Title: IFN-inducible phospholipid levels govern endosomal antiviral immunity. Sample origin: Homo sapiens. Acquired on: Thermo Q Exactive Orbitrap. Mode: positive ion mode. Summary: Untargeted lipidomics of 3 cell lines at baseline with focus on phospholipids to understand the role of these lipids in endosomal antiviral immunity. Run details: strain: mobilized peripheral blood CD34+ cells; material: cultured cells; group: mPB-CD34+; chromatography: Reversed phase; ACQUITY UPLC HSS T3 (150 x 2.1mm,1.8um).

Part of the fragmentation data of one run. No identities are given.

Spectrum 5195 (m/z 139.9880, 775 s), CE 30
55.055 (3) / 56.050 (20) / 57.071 (7) / 58.066 (100) / 59.069 (3) / 67.055 (2) / 70.066 (9) / 72.082 (36) / 82.066 (2) / 84.081 (23)
86.097 (4) / 100.112 (2) / 124.112 (3) / 138.128 (3)

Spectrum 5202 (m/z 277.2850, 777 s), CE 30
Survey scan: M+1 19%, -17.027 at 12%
57.071 (15) / 59.061 (22) / 98.976 (37) / 114.983 (11) / 116.986 (8) / 132.138 (32) / 134.973 (10) / 146.154 (100) / 149.024 (35) / 153.968 (10)
158.972 (18) / 176.983 (41) / 195.990 (15) / 210.866 (8)

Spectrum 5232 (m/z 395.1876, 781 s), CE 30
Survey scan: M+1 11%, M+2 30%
59.061 (100) / 79.981 (6) / 92.072 (7) / 179.041 (7)

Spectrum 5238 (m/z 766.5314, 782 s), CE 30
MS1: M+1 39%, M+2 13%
59.061 (25) / 60.042 (13) / 81.929 (11) / 102.128 (100) / 135.080 (16) / 180.916 (18) / 741.286 (15)

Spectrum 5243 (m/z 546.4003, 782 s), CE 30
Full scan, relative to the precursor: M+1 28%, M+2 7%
59.061 (100) / 71.086 (46) / 89.060 (37) / 102.129 (40) / 285.823 (35) / 319.190 (29) / 371.757 (29) / 432.843 (32) / 478.184 (33) / 515.209 (33)

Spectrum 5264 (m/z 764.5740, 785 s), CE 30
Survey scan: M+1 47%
59.061 (15) / 92.074 (12) / 92.080 (16) / 102.128 (100) / 133.086 (12) / 136.929 (12) / 257.222 (10) / 297.846 (12) / 356.059 (11) / 425.699 (11)
593.369 (15) / 635.213 (14)

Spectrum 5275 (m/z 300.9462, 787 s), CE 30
59.061 (100) / 76.017 (11) / 92.077 (36) / 98.963 (13) / 102.092 (22) / 116.063 (11) / 136.941 (26) / 236.103 (13) / 240.231 (64)

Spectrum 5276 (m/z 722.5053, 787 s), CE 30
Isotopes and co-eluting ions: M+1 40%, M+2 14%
59.061 (100) / 89.061 (59) / 138.931 (29) / 156.813 (28) / 217.855 (27) / 259.206 (27) / 453.783 (29)

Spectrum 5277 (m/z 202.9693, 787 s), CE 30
57.071 (37) / 59.061 (100) / 100.076 (33) / 141.102 (56) / 141.139 (34) / 142.123 (42) / 142.932 (35) / 149.023 (98) / 163.968 (40) / 176.982 (43)
181.979 (44) / 201.160 (49)

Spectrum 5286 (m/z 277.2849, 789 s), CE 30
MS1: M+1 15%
57.071 (15) / 59.061 (49) / 92.080 (9) / 98.976 (26) / 132.138 (45) / 135.957 (10) / 146.154 (100) / 147.157 (9) / 149.024 (48) / 153.967 (9)
158.973 (16) / 176.983 (26) / 194.993 (18) / 195.989 (8)

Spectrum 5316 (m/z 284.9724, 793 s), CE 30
57.071 (38) / 59.061 (93) / 83.086 (49) / 249.184 (100) / 264.899 (43)

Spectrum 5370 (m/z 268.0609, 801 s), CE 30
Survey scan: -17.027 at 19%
59.061 (100) / 81.043 (7) / 92.076 (9) / 92.080 (6) / 98.985 (10) / 102.128 (15) / 104.993 (22) / 149.022 (5) / 158.914 (4) / 174.031 (6)
184.036 (5) / 210.007 (26) / 212.005 (7) / 237.155 (5)

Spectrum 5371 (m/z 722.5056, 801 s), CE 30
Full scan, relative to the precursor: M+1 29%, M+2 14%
55.045 (32) / 55.907 (35) / 59.061 (100) / 89.060 (81) / 273.966 (46) / 298.220 (45) / 300.189 (41) / 518.502 (43)

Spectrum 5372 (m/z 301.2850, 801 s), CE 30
59.061 (100) / 102.092 (11) / 240.232 (50) / 241.236 (12)

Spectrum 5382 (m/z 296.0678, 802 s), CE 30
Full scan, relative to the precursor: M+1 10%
59.061 (100) / 81.043 (18) / 132.007 (30) / 132.991 (19) / 133.005 (19) / 133.989 (58) / 151.015 (23) / 157.004 (27) / 173.033 (45) / 174.031 (43)
175.015 (25) / 192.042 (80) / 193.041 (20) / 195.989 (22)

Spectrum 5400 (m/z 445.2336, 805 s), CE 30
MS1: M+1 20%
59.061 (100) / 104.993 (8) / 107.967 (14) / 152.034 (7) / 253.074 (8) / 264.330 (8)

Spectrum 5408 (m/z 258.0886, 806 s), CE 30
59.061 (30) / 81.043 (14) / 98.976 (100) / 114.983 (13) / 116.986 (45) / 133.989 (19) / 157.004 (20) / 158.012 (15) / 158.973 (35) / 174.031 (36)
175.015 (24) / 175.985 (13) / 176.983 (58) / 192.042 (61)

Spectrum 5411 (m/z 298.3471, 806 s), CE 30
59.061 (80) / 81.043 (42) / 117.139 (41) / 133.989 (51) / 138.000 (77) / 153.967 (36) / 156.011 (81) / 174.031 (56) / 180.011 (42) / 192.042 (100)
197.038 (61) / 240.232 (91) / 256.025 (38) / 298.347 (52)

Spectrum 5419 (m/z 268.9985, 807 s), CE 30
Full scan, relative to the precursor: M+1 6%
59.061 (68) / 62.983 (6) / 81.043 (5) / 104.993 (100) / 107.967 (9) / 117.139 (35) / 165.965 (8) / 167.965 (7) / 174.031 (5) / 185.975 (5)
186.995 (5) / 192.042 (5) / 210.008 (16) / 212.005 (4)

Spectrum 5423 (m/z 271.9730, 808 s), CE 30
59.061 (76) / 104.993 (100) / 107.967 (19) / 117.139 (32) / 133.004 (9) / 157.004 (12) / 173.034 (13) / 174.032 (10) / 175.015 (9) / 192.042 (36)
212.005 (11) / 231.075 (27) / 232.074 (14) / 233.071 (11)

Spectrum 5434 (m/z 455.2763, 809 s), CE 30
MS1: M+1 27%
54.915 (10) / 62.983 (10) / 80.948 (14) / 100.112 (100) / 104.993 (56) / 107.967 (27)

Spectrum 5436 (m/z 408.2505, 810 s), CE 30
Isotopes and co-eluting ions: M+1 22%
62.983 (36) / 80.949 (22) / 92.005 (20) / 100.112 (40) / 104.992 (100) / 120.847 (20) / 164.920 (80) / 396.287 (28)

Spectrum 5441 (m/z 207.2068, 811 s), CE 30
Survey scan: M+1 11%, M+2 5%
62.061 (3) / 104.107 (100) / 105.111 (6) / 164.921 (3)

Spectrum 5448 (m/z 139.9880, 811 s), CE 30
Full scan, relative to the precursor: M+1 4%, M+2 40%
55.055 (2) / 56.050 (19) / 57.071 (7) / 58.066 (100) / 59.069 (3) / 67.055 (3) / 70.066 (8) / 72.082 (37) / 84.081 (23) / 86.097 (4)
116.972 (4) / 117.970 (4) / 124.112 (2) / 138.128 (2)

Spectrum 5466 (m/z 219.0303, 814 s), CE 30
76.076 (2) / 104.107 (32) / 118.123 (100)

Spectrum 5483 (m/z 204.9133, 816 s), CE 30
62.061 (2) / 104.107 (100) / 132.139 (3) / 164.920 (7)

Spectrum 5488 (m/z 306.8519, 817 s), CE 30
85.061 (27) / 118.123 (41) / 128.954 (100) / 144.927 (58) / 164.919 (75) / 164.932 (48) / 295.363 (39) / 305.159 (44)

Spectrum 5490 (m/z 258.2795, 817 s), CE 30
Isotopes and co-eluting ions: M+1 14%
58.066 (51) / 91.961 (36) / 94.930 (48) / 109.995 (35) / 116.987 (40) / 162.159 (44) / 196.798 (34) / 236.285 (35) / 256.264 (55) / 258.278 (100)

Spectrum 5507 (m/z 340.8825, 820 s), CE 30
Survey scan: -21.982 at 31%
57.023 (17) / 71.087 (23) / 71.990 (21) / 91.063 (24) / 128.954 (100) / 164.930 (35)

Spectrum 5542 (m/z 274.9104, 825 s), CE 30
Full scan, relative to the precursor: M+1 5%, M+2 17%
62.983 (15) / 92.076 (19) / 128.954 (100) / 132.138 (25) / 146.154 (30) / 164.931 (16) / 207.822 (14)

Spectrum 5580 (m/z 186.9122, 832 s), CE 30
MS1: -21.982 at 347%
69.071 (28) / 86.097 (60) / 88.022 (27) / 98.985 (26) / 104.993 (46) / 124.112 (49) / 125.108 (26) / 128.954 (33) / 142.948 (43) / 184.073 (26)
184.170 (62) / 184.188 (26) / 185.165 (28) / 186.912 (100)

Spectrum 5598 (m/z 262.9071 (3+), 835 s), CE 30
75.920 (6) / 92.076 (7) / 92.082 (6) / 92.652 (6) / 132.138 (100) / 133.142 (6) / 142.948 (25) / 146.154 (24) / 148.229 (6) / 164.930 (86)
231.068 (6) / 244.897 (7) / 261.131 (11) / 471.037 (6)

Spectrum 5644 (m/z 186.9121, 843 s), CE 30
83.086 (46) / 86.061 (33) / 86.097 (54) / 95.997 (28) / 99.092 (30) / 104.993 (70) / 110.854 (30) / 112.113 (33) / 124.112 (53) / 125.107 (54)
142.948 (62) / 170.154 (100) / 184.170 (96) / 186.912 (79)

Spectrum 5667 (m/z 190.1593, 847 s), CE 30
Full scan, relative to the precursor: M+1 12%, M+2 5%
86.097 (55) / 108.019 (15) / 116.890 (14) / 149.023 (31) / 152.892 (16) / 160.947 (15) / 166.028 (14) / 168.045 (20) / 170.153 (43) / 190.159 (100)

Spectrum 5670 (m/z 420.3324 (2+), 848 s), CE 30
66.103 (15) / 90.065 (18) / 99.189 (15) / 108.211 (14) / 142.799 (17) / 171.138 (100) / 182.915 (18) / 231.656 (20) / 328.396 (19) / 354.899 (22)
815.875 (20)

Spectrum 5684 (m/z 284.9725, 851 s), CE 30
56.081 (14) / 139.993 (20) / 144.055 (18) / 164.931 (100) / 170.826 (19)

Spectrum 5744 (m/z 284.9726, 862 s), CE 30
59.061 (32) / 89.060 (39) / 164.930 (100) / 261.802 (30)

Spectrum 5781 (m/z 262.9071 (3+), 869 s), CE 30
98.976 (15) / 125.849 (8) / 132.138 (100) / 142.949 (8) / 146.154 (16) / 164.931 (69) / 186.913 (9) / 190.139 (7) / 220.001 (8) / 244.896 (11)
261.131 (9) / 312.057 (8) / 339.256 (8) / 571.605 (9)

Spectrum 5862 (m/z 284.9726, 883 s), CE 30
50.277 (40) / 50.333 (49) / 51.808 (38) / 66.961 (45) / 78.449 (46) / 95.086 (60) / 144.599 (54) / 164.930 (100)

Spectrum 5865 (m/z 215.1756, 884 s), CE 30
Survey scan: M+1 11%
98.976 (100) / 114.092 (39) / 116.986 (21) / 134.973 (29) / 155.117 (34) / 175.986 (25) / 176.983 (22) / 215.175 (73)

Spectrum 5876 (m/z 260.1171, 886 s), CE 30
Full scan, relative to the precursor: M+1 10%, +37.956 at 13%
59.968 (5) / 98.976 (100) / 116.986 (38) / 134.997 (13) / 140.001 (5) / 142.948 (10) / 158.013 (20) / 158.972 (10) / 160.046 (15) / 164.930 (41)
175.984 (6) / 176.023 (15) / 176.984 (12) / 177.043 (9)

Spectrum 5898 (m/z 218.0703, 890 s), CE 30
98.976 (100) / 114.983 (12) / 116.986 (46) / 118.123 (27) / 133.976 (12) / 135.957 (20) / 153.967 (12) / 158.013 (15) / 158.972 (20) / 175.986 (12)
176.023 (14) / 176.983 (55) / 194.994 (24) / 195.989 (14)

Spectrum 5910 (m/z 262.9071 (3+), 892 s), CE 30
98.976 (70) / 104.992 (12) / 116.986 (28) / 132.139 (100) / 133.142 (16) / 142.948 (12) / 146.154 (23) / 158.973 (21) / 160.045 (25) / 161.066 (14)
164.930 (62) / 176.984 (18) / 432.828 (11) / 761.515 (12)

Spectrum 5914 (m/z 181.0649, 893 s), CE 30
71.086 (6) / 86.097 (7) / 98.976 (100) / 116.972 (12) / 116.986 (46) / 134.997 (13) / 138.993 (10) / 139.988 (8) / 140.105 (8) / 140.991 (9)
142.035 (8) / 142.122 (7) / 142.948 (10) / 160.046 (11)

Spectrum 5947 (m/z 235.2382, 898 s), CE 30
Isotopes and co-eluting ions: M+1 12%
118.123 (100) / 119.126 (6) / 132.138 (9) / 214.939 (2)

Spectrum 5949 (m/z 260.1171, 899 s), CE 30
98.976 (100) / 116.986 (49) / 134.996 (14) / 140.002 (13) / 157.975 (6) / 158.012 (25) / 158.973 (11) / 159.033 (5) / 160.046 (13) / 164.931 (21)
175.985 (7) / 176.023 (10) / 176.983 (14) / 177.043 (7)
